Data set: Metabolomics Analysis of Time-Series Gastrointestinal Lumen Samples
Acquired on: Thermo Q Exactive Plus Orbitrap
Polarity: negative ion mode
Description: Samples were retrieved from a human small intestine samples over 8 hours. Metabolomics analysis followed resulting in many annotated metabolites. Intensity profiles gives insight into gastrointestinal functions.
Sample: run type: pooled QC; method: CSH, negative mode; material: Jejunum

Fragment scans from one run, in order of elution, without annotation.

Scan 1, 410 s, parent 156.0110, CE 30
Mass  RA
78.9717  2
79.9793  3
86.0637  1
92.0490  51
116.8414  1
125.1296  1
128.8291  1
146.0054  1
156.0109  100

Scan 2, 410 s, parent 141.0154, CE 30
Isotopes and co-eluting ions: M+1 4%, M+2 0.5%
Mass  RA
115.6159  94
116.3785  100

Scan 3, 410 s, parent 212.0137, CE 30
Mass  RA
92.0490  37
134.0267  5
136.0422  26
141.0000  36
146.0960  51
148.1116  100
156.0108  24
212.0125  8

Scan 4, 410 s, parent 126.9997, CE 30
Mass  RA
70.4801  100
99.9230  99
107.8503  91

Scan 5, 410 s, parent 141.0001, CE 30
Mass  RA
76.0660  98
76.5918  100
91.3299  88
109.8186  98

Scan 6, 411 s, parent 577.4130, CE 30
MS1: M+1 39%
Mass  RA
125.8831  58
202.9315  100
202.9514  76
307.9055  62
324.9785  69
406.1400  59

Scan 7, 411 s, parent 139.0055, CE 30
Mass  RA
96.9586  100
103.3278  5
139.0057  33

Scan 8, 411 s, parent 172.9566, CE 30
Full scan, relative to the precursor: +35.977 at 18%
Mass  RA
76.9684  2
154.9164  1
154.9459  100
154.9837  1
172.9565  20

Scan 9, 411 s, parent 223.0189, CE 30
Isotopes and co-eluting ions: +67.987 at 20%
Mass  RA
99.0047  3
115.1101  3
123.9717  3
141.0154  100
171.9923  3
196.9606  17

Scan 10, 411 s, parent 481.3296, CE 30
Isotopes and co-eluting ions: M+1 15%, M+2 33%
Mass  RA
78.9658  48
83.0791  48
268.9218  46
391.2330  100

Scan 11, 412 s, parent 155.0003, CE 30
Mass  RA
72.9915  100
81.8983  22
82.0419  21

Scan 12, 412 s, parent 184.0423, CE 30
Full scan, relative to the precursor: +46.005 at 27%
Mass  RA
76.9685  3
94.9788  2
109.9492  2
144.9487  1
166.0318  8
182.0272  2
184.0422  100

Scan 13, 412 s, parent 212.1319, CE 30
Mass  RA
92.0489  30
136.0423  24
141.0000  34
146.0959  42
148.1117  100
156.0112  22

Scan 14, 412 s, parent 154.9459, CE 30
Mass  RA
72.9915  2
154.9459  100

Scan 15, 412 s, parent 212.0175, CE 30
Mass  RA
92.0490  31
134.0264  6
136.0423  24
141.0000  32
146.0960  52
148.1117  100
156.0110  19

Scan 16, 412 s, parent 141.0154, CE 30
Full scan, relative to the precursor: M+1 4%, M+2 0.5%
Mass  RA
71.9323  63
72.9510  72
75.8898  81
75.8955  63
78.0146  69
78.0855  74
79.0530  79
79.9261  71
82.9874  61
91.1230  65
92.0378  63
92.8777  67
107.9056  69
113.8526  69
116.1547  73
117.0875  73
122.0892  88
123.9770  100
128.0218  78
132.0658  73

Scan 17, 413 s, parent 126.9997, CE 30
Mass  RA
92.2207  100

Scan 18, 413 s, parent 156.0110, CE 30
Mass  RA
78.9718  1
79.9796  2
92.0490  44
156.0110  100

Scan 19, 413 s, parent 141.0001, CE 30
Mass  RA
80.1498  100

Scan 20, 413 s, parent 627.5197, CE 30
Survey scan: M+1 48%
Mass  RA
75.8797  57
92.9808  56
230.7849  61
241.2028  63
246.2625  71
264.0581  67
327.8727  62
341.2118  62
627.5182  100

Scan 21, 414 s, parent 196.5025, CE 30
Mass  RA
154.9462  17
176.9282  18
178.9249  28
181.0001  100

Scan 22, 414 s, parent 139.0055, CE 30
Mass  RA
71.7414  3
77.7979  3
86.7586  3
92.1276  3
96.9586  100
139.0056  32

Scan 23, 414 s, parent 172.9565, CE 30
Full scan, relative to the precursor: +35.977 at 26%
Mass  RA
76.9684  2
154.9458  100
172.9565  20

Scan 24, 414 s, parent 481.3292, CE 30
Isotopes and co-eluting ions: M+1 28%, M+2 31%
Mass  RA
182.9593  45
197.9660  100
197.9869  95
391.2343  57

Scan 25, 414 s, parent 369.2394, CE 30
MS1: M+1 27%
Mass  RA
75.5332  92
76.4938  89
162.7560  98
286.1724  98
360.9077  100

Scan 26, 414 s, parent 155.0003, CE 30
Mass  RA
72.9915  100
76.8767  24
136.9347  26
142.0308  23

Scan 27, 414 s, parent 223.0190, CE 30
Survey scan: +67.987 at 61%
Mass  RA
99.0044  3
141.0154  100
201.1979  4

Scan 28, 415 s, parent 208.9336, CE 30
Mass  RA
91.9336  12
120.9393  12
126.9996  100
154.9449  18
172.9563  16
202.9380  19

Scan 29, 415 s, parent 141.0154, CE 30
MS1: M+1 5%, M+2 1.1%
Mass  RA
76.9661  98
77.0319  75
85.0494  100
86.9783  75
95.0894  74
96.0827  78
96.8925  92
100.8980  84
102.0478  82
114.8679  96
119.8724  95
127.1418  81
128.9920  75
130.1240  82

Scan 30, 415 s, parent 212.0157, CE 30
Mass  RA
92.0490  30
134.0268  5
136.0421  22
140.9999  35
146.0959  48
148.1116  100
156.0110  20

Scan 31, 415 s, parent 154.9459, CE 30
Mass  RA
72.9914  5
107.6128  1
114.0135  1
154.9458  100

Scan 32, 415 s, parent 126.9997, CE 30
Mass  RA
75.2627  100

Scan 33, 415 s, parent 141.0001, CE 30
Mass  RA
83.6561  100
103.2772  85
128.5203  97
128.9391  94

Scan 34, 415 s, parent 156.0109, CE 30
Mass  RA
78.9719  2
79.1061  1
79.9793  3
92.0490  43
93.0722  1
156.0110  100

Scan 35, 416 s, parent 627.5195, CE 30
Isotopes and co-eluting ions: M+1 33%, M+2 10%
Mass  RA
261.9519  61
282.0249  56
286.1107  56
438.1699  58
599.9586  59
627.5198  100

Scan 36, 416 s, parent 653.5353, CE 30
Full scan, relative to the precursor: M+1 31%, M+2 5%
Mass  RA
97.1287  76
255.5851  75
304.2230  100

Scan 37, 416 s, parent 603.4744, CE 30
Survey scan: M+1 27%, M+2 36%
Mass  RA
122.5290  83
126.7703  82
220.9829  77
537.2304  100

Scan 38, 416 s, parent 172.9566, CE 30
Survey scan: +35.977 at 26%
Mass  RA
76.9683  2
154.9459  100
154.9768  1
172.9565  20

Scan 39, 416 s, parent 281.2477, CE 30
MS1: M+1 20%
Mass  RA
116.9709  2
281.2475  100

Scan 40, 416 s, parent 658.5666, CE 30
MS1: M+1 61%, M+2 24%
Mass  RA
74.6570  40
84.6708  48
103.0655  50
299.4496  52
304.2119  100
642.7285  47

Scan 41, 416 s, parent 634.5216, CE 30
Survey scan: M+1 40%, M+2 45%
Mass  RA
89.8705  63
113.3808  53
146.4496  59
154.5194  63
155.4088  62
202.9337  100
381.6774  73

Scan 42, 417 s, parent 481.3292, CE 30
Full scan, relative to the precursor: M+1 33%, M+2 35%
Mass  RA
238.0133  25
267.1172  29
391.2301  100

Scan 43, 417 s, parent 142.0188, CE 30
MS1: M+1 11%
Mass  RA
73.2438  100
89.7124  89
97.3020  80
101.3231  88
102.1496  87
102.8225  90

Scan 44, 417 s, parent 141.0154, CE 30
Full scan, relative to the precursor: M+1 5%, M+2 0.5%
Mass  RA
83.0475  100
85.6032  96
129.8045  100

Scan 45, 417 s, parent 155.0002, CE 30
Mass  RA
72.9912  100
155.0007  27

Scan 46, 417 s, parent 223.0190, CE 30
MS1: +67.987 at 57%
Mass  RA
99.0049  4
141.0154  100
141.0530  2
142.9183  2

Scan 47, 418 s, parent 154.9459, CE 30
Mass  RA
72.9913  4
154.9458  100

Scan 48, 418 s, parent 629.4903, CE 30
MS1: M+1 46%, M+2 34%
Mass  RA
92.9296  51
132.7305  54
201.0902  100
382.3505  58

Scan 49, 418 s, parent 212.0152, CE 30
Mass  RA
92.0489  31
136.0421  24
140.9999  33
146.0960  47
148.1116  100
156.0110  23

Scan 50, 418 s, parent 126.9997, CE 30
Mass  RA
75.9061  75
78.2763  81
98.3601  88
113.6742  100

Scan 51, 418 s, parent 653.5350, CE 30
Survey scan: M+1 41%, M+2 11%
Mass  RA
79.1629  66
109.7868  71
117.7991  65
156.4485  79
158.3246  77
176.6297  77
202.7393  100
216.9333  78
295.3962  80
300.0182  80
395.5004  71
636.6532  74
